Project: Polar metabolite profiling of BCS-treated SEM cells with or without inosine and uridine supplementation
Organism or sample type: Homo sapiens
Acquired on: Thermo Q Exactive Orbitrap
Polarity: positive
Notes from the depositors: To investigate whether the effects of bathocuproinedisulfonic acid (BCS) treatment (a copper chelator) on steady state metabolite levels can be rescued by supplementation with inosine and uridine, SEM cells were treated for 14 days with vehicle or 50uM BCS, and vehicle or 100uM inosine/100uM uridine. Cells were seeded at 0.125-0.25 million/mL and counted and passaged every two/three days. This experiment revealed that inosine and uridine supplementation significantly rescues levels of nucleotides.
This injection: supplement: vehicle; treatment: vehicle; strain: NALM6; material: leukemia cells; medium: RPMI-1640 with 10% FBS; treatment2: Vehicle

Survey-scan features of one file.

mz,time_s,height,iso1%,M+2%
413.789,244,2.9e5,-,-
253.117,244,1.1e5,-,-
72.050,244,9.7e4,-,-
254.211,244,7.6e4,-,-
261.131,244,6.1e4,-,-
227.128,244,5.8e4,-,-
270.315,245,2.0e5,-,-
74.060,245,1.3e5,-,-
621.439,245,9.0e4,-,-
403.119,245,8.8e4,-,-
815.694,245,8.2e4,-,-
87.510,245,7.1e4,-,-
427.166,245,6.6e4,-,-
201.087,246,1.5e5,-,-
213.160,246,1.1e5,-,-
434.312,246,8.9e4,-,-
237.196,246,6.7e4,-,-
81.505,246,6.2e4,-,-
141.139,247,3.4e5,-,-
174.185,247,8.2e4,-,-
214.091,247,7.4e4,-,-
255.043,249,4.2e5,-,-
205.071,249,1.5e5,-,-
284.295,249,1.0e5,-,-
354.248,249,8.7e4,-,-
741.980,249,8.7e4,-,-
380.337,249,7.6e4,-,-
125.071,250,2.8e5,-,-
205.126,250,1.1e5,-,-
215.139,250,1.1e5,-,-
413.944,250,1.0e5,-,-
184.097,250,7.8e4,-,-
818.929,251,9.6e4,-,-
128.034,251,9.2e4,-,-
424.363,251,5.9e4,-,-
144.102,252,1.6e5,-,-
420.318,252,1.0e5,-,-
350.326,252,1.0e5,-,-
355.005,252,9.9e4,-,-
830.906,252,9.4e4,-,-
767.538,252,8.2e4,-,-
794.568,252,6.2e4,-,-
414.059,253,1.9e5,-,-
217.071,253,1.5e5,-,-
751.543,253,7.5e4,-,-
577.413,253,7.0e4,-,-
90.219,253,6.9e4,-,-
319.020,253,6.9e4,-,-
228.232,253,6.4e4,-,-
153.091,253,5.5e4,-,-
612.555,253,5.4e4,-,-
396.979,254,3.7e5,-,-
763.992,254,9.5e4,-,-
277.199,254,8.6e4,-,-
201.087,254,8.3e4,-,-
675.437,254,8.3e4,-,-
322.294,254,7.3e4,-,-
84.620,256,1.4e5,-,-
808.017,256,9.6e4,-,-
213.160,256,8.8e4,-,-
786.005,256,8.4e4,-,-
142.086,256,7.9e4,-,-
90.055,256,6.6e4,-,-
562.342,257,1.2e5,-,-
697.953,257,9.0e4,-,-
703.542,257,7.7e4,-,-
395.970,257,7.1e4,-,-
133.099,257,5.9e4,-,-
417.996,258,3.4e5,-,-
413.772,258,2.4e5,-,-
178.159,258,1.6e5,-,-
560.046,258,1.2e5,-,-
256.263,258,1.1e5,-,-
213.123,258,7.7e4,-,-
121.069,258,7.4e4,-,-
726.541,258,7.0e4,-,-
204.123,259,8.4e5,-,-
370.331,259,8.0e4,-,-
489.360,259,7.9e4,-,-
736.575,259,7.6e4,-,-
240.152,259,7.4e4,-,-
835.604,259,7.1e4,-,-
133.079,259,6.6e4,-,-
214.091,259,6.2e4,-,-
123.092,259,6.0e4,-,-
413.968,260,6.6e5,-,-
444.033,260,1.5e5,-,-
544.034,260,1.3e5,-,-
738.949,260,7.5e4,-,-
184.133,260,6.7e4,-,-
814.972,261,2.1e5,-,-
785.503,261,1.3e5,-,-
413.023,261,1.2e5,-,-
369.352,261,1.1e5,-,-
282.279,261,9.1e4,-,-
254.108,261,8.1e4,-,-
447.346,261,8.0e4,-,-
461.208,261,7.0e4,-,-
115.087,261,6.4e4,-,-
254.211,261,5.8e4,-,-
